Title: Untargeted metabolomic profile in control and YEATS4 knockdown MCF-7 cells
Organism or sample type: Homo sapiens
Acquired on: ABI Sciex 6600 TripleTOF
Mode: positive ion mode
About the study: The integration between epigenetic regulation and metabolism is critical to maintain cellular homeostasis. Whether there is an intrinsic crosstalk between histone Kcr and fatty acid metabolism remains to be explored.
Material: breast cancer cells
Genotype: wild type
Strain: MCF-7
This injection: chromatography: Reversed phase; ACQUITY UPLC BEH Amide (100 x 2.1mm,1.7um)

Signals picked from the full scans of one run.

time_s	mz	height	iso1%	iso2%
312	217.126	9.9e3	-	-
312	248.158	4.4e3	13	-
313	607.214	2.2e3	23	19
313	531.299	2.0e3	26	-
313	569.256	1.5e3	28	-
313	169.139	1.4e3	-	-
314	144.107	6.6e3	10	-
314	449.236	2.2e3	-	-
314	841.302	1.4e3	36	24
315	288.214	1.7e3	19	-
315	121.109	1.3e3	-	-
315	102.094	5.1e3	-	-
316	72.083	1.3e4	7	-
316	165.060	3.4e3	-	-
316	152.076	2.4e3	-	-
316	207.105	2.3e3	-	-
317	133.036	2.2e3	-	-
319	748.790	4.6e3	69	-
319	729.810	3.9e3	66	-
319	140.006	3.5e3	-	-
319	208.177	1.9e3	-	-
319	130.090	1.4e3	-	-
319	456.336	1.4e3	29	-
319	408.212	1.3e3	-	-
319	118.090	1.4e4	-	-
319	98.978	1.2e4	-	-
319	826.839	5.9e3	77	-
319	148.047	5.9e3	-	-
319	250.997	4.2e3	-	-
319	71.953	2.1e3	-	-
319	327.019	2.0e3	-	-
319	129.070	1.9e3	-	-
319	345.029	1.7e3	-	-
320	136.066	8.0e3	8	-
320	807.861	7.2e3	80	-
320	289.061	6.0e3	15	8
320	182.087	4.0e3	11	-
320	741.780	4.0e3	74	-
320	123.059	3.9e3	-	-
320	305.136	3.9e3	-	-
320	150.063	3.4e3	-	-
320	205.093	3.3e3	18	-
320	378.148	2.6e3	-	-
320	217.114	2.0e3	-	-
320	389.218	1.7e3	-	-
320	295.140	1.6e3	-	-
320	818.847	1.5e3	79	-
320	489.256	1.3e3	30	-
320	146.085	1.3e3	-	-
321	241.164	6.9e3	-	-
321	259.149	5.5e3	-	-
321	722.803	5.4e3	67	-
321	606.194	2.7e3	61	-
321	160.102	2.5e3	-	-
321	1066.375	2.2e3	-	-
321	733.793	1.4e3	-	-
322	184.079	7.9e3	7	-
322	587.218	7.3e3	51	-
322	502.127	7.1e3	22	11
322	245.158	6.8e3	15	-
322	92.019	5.0e3	-	-
322	1028.418	3.3e3	46	-
322	234.142	3.3e3	-	-
322	1135.472	3.2e3	50	24
322	375.113	2.7e3	18	-
322	558.095	2.4e3	26	-
322	936.495	2.4e3	49	-
322	386.127	2.3e3	-	-
322	161.096	2.1e3	-	-
322	579.231	2.1e3	-	-
322	438.193	2.0e3	-	-
322	446.153	1.7e3	-	-
322	369.227	1.6e3	23	-
322	566.289	1.5e3	-	-
322	598.209	1.4e3	56	-
322	222.037	1.4e3	-	-
322	225.071	1.3e3	-	-
323	68.052	1.1e4	-	-
323	175.125	6.5e3	-	-
323	256.079	5.3e3	-	-
323	156.082	4.1e3	-	-
323	481.188	2.3e3	-	-
323	248.134	2.3e3	-	-
323	198.096	2.1e3	-	-
323	213.131	1.8e3	-	-
323	144.070	1.7e3	-	-
323	1097.518	1.5e3	54	-
324	443.229	3.4e3	-	-
324	155.087	2.6e3	-	-
324	500.291	2.2e3	-	-
324	227.122	2.2e3	-	-
324	335.108	1.6e3	-	-
324	217.057	9.2e3	-	-
324	188.029	4.4e3	-	-
324	128.006	2.8e3	-	-
325	149.028	7.8e3	-	-
325	215.146	4.7e3	19	-
325	330.152	3.8e3	-	-
325	87.058	2.9e3	-	-
325	339.070	2.4e3	-	-
325	169.034	2.2e3	-	-
325	402.174	1.9e3	-	-
325	464.280	1.7e3	-	-
325	361.056	1.3e3	-	-
326	525.306	1.2e4	-	-
326	152.027	5.0e3	-	-
326	323.095	3.7e3	23	-
326	207.996	3.3e3	-	-
326	178.092	3.0e3	-	-
326	678.361	2.2e3	48	-
326	259.083	2.1e3	-	-
326	249.166	2.0e3	-	-
326	301.113	1.3e4	7	-
326	825.417	1.2e4	30	-
326	432.186	1.2e4	-	-
326	285.139	1.1e4	-	-
326	563.260	8.5e3	24	-
326	131.682	8.2e3	-	-
326	394.232	7.5e3	-	-
326	115.053	6.1e3	-	-
326	694.340	5.9e3	-	-
326	212.041	5.3e3	-	-
326	809.444	2.4e3	-	-
326	601.216	1.6e3	26	-
326	527.308	1.3e3	-	-
327	285.021	6.6e3	-	-
327	416.215	6.4e3	-	-
327	513.145	1.8e3	-	-
328	91.061	5.2e3	-	-
328	470.145	1.6e3	-	-
328	672.381	4.6e3	-	-
328	217.115	2.1e3	-	-
328	310.187	1.7e3	-	-
329	189.129	1.2e4	-	-
329	227.087	6.5e3	-	-
329	158.123	4.8e3	-	-
329	279.169	2.8e3	-	-
329	720.865	2.3e3	-	-
329	126.095	2.3e3	-	-
329	72.083	1.9e3	-	-
329	449.243	1.9e3	-	-
329	86.062	1.9e3	-	-
329	84.047	1.2e4	-	-
329	299.064	1.0e4	-	-
329	136.052	9.8e3	-	-
329	440.111	9.7e3	-	-
329	233.053	8.8e3	-	-
329	116.074	6.9e3	-	-
329	581.156	6.2e3	-	-
329	175.124	6.2e3	-	-
329	184.080	5.6e3	-	-
329	70.066	5.3e3	-	-
329	277.081	4.3e3	-	-
329	156.082	4.1e3	-	-
329	597.133	3.8e3	-	-
329	274.104	3.4e3	-	-
329	218.041	2.4e3	-	-
329	418.124	2.3e3	-	-
329	866.416	1.4e3	56	-
330	335.108	1.3e4	13	-
330	171.083	1.0e4	-	-
330	180.009	6.8e3	-	-
330	321.055	6.8e3	-	-
330	869.268	5.5e3	-	-
330	230.195	5.1e3	-	-
330	147.081	4.8e3	-	-
330	211.113	4.6e3	-	-
330	210.091	4.6e3	-	-
330	176.047	2.7e3	-	-
331	600.257	3.4e3	-	-
332	141.989	1.2e4	-	-
332	325.147	8.4e3	-	-
332	373.993	7.8e3	-	-
332	357.076	6.8e3	-	-
332	493.060	5.4e3	-	-
332	321.999	1.2e4	-	-
332	246.042	1.2e4	-	-
332	456.000	5.3e3	-	-
332	279.985	3.7e3	-	-
332	361.993	3.4e3	-	-
332	538.007	3.0e3	-	-
332	620.013	2.8e3	-	-
332	518.004	2.7e3	-	-
332	443.999	2.4e3	-	-
333	125.025	1.4e4	-	-
333	410.055	9.6e3	-	-
333	256.025	8.2e3	-	-
333	404.005	7.7e3	-	-
333	200.076	7.7e3	-	-
333	344.998	5.9e3	-	-
333	216.029	3.6e3	-	-
333	493.429	2.6e3	-	-
333	608.012	1.9e3	-	-
334	492.061	1.3e4	-	-
334	728.947	1.3e4	-	-
334	266.107	1.2e4	-	-
334	462.049	1.0e4	-	-
334	486.011	8.0e3	-	-
334	430.121	6.9e3	-	-
334	563.454	6.5e3	108	-
334	439.943	5.7e3	-	-
334	284.983	4.4e3	-	-
334	399.942	3.8e3	-	-
334	427.963	3.8e3	-	-
334	452.105	3.8e3	-	-
334	998.931	3.7e3	-	-
334	348.113	3.2e3	-	-
334	524.484	3.2e3	-	-
334	659.476	3.1e3	-	-
334	534.923	2.7e3	-	-
334	618.468	2.6e3	-	-
334	700.481	2.6e3	-	-
334	536.466	2.3e3	-	-
334	251.962	2.1e3	-	-
334	575.935	2.1e3	-	-
334	682.017	1.8e3	-	-
335	838.000	1.4e4	25	-
335	738.947	1.4e4	28	-
335	656.943	1.3e4	22	-
335	697.945	1.3e4	24	-
335	544.057	1.3e4	18	-
335	691.024	1.3e4	56	-
335	468.965	1.2e4	-	-
335	849.978	1.2e4	58	-
335	814.039	1.1e4	-	-
335	1089.077	1.1e4	41	-
335	920.008	1.1e4	58	-
335	656.074	1.1e4	24	-
335	861.962	1.0e4	28	-
335	1113.042	1.0e4	37	-
335	878.999	1.0e4	55	-
335	539.491	9.7e3	-	-
335	621.500	9.7e3	-	-
335	951.007	9.4e3	29	-
335	662.503	9.2e3	50	-
335	931.984	8.7e3	60	-
335	626.062	8.4e3	30	-
335	551.472	8.4e3	38	-
335	908.021	8.2e3	58	-
335	943.967	8.1e3	-	-
335	773.031	8.0e3	69	-
335	703.506	8.0e3	-	-
335	961.010	7.9e3	-	-
335	686.465	7.7e3	55	-
335	984.968	7.6e3	60	-
335	738.081	7.5e3	-	-
335	1013.992	7.0e3	66	-
335	896.044	6.9e3	-	-
335	1002.014	6.9e3	-	-
335	1025.973	6.7e3	-	-
335	809.475	6.7e3	-	-
335	785.514	6.5e3	-	-
335	838.495	6.5e3	54	-
335	1195.049	6.3e3	-	-
335	708.069	6.2e3	-	-
335	732.528	6.2e3	65	-
335	1171.085	6.2e3	-	-
335	891.478	6.2e3	154	-
335	481.943	5.7e3	-	-
335	955.947	5.7e3	-	-
335	498.488	5.5e3	59	-
335	790.075	5.5e3	-	-
335	867.516	5.4e3	-	-
335	1037.957	5.1e3	55	-
335	978.054	5.1e3	-	-
335	825.006	4.9e3	-	-
335	938.905	4.6e3	-	-
335	780.454	4.6e3	68	-
335	1055.497	4.6e3	124	-
335	814.536	4.5e3	-	-
335	973.489	4.5e3	153	-
335	1095.999	4.5e3	-	-
335	944.467	4.5e3	-	-
335	698.444	4.4e3	69	-
335	1107.981	4.4e3	-	-
335	872.086	4.4e3	-	-
335	1119.958	4.2e3	-	-
335	1002.515	4.1e3	-	-
335	481.448	4.1e3	-	-
335	967.929	4.1e3	-	-
335	903.464	4.0e3	64	-
335	380.043	4.0e3	-	-
335	949.526	3.8e3	-	-
335	451.926	3.7e3	-	-
335	954.092	3.6e3	-	-
335	534.432	3.5e3	-	-
335	1131.944	3.4e3	-	-
335	1049.935	3.3e3	-	-
335	1138.987	3.3e3	-	-
335	469.467	3.3e3	-	-
335	553.504	3.2e3	-	-
335	956.446	3.2e3	-	-
335	301.152	3.0e3	-	-
335	647.493	2.9e3	-	-
335	594.505	2.9e3	-	-
335	597.530	2.8e3	-	-
335	635.515	2.8e3	-	-
335	688.497	2.8e3	-	-
335	676.519	2.7e3	-	-
335	1161.469	2.7e3	-	-
335	848.969	2.0e3	-	-
335	968.430	2.0e3	-	-
335	914.945	1.4e4	27	-
335	473.016	1.3e4	-	-
335	533.931	1.3e4	-	-
335	810.957	1.3e4	24	-
335	826.018	1.2e4	51	-
335	615.939	1.2e4	19	-
335	1137.004	1.2e4	35	-
335	820.955	1.2e4	53	-
335	779.954	1.1e4	27	-
335	391.009	1.1e4	-	-
335	974.967	1.1e4	24	-
335	1078.959	1.1e4	33	-
335	996.951	1.1e4	34	-
335	742.999	1.0e4	-	-
335	786.994	9.5e3	36	-
335	592.475	9.0e3	45	-
335	892.962	9.0e3	25	-
335	1160.966	8.7e3	-	-
335	704.984	8.7e3	29	-
335	791.934	8.1e3	47	-
335	873.940	7.5e3	39	-
335	727.467	7.2e3	-	-
335	645.461	6.8e3	-	-
335	1056.976	6.7e3	-	-
335	604.458	6.4e3	60	-
335	62.983	6.2e3	-	-
335	739.450	5.4e3	70	-
335	820.088	5.2e3	-	-
335	1066.978	5.0e3	-	-
335	862.462	4.9e3	61	-
335	1033.014	4.9e3	49	-
335	1184.925	4.6e3	-	-
335	1148.986	4.2e3	71	-
335	1102.921	4.1e3	-	-
335	833.439	3.6e3	157	-
335	907.012	3.6e3	-	-
335	855.537	3.5e3	-	-
335	1008.936	3.3e3	-	-
335	1172.946	3.3e3	-	-
335	870.980	3.2e3	-	-
335	565.488	3.2e3	-	-
335	915.444	3.2e3	115	-
335	997.454	3.1e3	116	-
335	1090.941	3.0e3	-	-
335	1038.455	3.0e3	95	-
335	1079.463	2.9e3	123	-
335	710.427	2.8e3	-	-
335	706.965	2.7e3	-	-
335	1143.926	2.5e3	-	-
335	509.010	2.2e3	-	-
335	869.994	1.9e3	-	-
335	927.427	1.9e3	-	-
336	492.928	1.3e4	-	-
336	574.934	1.1e4	44	-
336	684.954	7.7e3	-	-
336	627.918	7.3e3	49	-
336	709.929	7.1e3	-	-
336	766.959	5.6e3	-	-
336	885.921	5.4e3	35	-
336	522.450	5.3e3	46	-
336	624.957	4.9e3	-	-
336	844.920	4.7e3	-	-
336	463.905	4.3e3	-	-
336	1080.938	4.3e3	-	-
336	976.947	4.3e3	-	-
336	1020.913	4.3e3	-	-
336	721.909	4.2e3	-	-
336	657.441	4.2e3	-	-
336	616.439	4.2e3	55	-
336	803.914	4.1e3	-	-
336	926.925	3.9e3	-	-
336	1058.955	3.7e3	-	-
336	952.988	3.7e3	-	-
336	792.435	3.7e3	103	-
336	762.910	3.5e3	-	-
336	669.425	3.5e3	109	-
336	916.924	3.5e3	-	-
336	1034.994	3.3e3	-	-
336	1162.948	3.3e3	-	-
336	788.973	3.3e3	-	-
336	815.896	2.8e3	-	-
336	202.976	2.7e3	-	-
336	729.950	2.6e3	-	-
336	1036.970	2.1e3	-	-
336	546.413	2.1e3	-	-
336	845.422	1.9e3	-	-
337	520.940	1.3e4	-	-
337	504.909	1.2e4	-	-
337	602.946	1.2e4	-	-
337	646.939	1.2e4	-	-
337	376.957	1.1e4	-	-
337	545.913	7.6e3	-	-
337	564.933	7.0e3	-	-
337	460.943	5.6e3	-	-
337	482.925	5.3e3	-	-
337	610.877	5.2e3	-	-
337	730.925	5.2e3	-	-
337	812.934	5.1e3	-	-
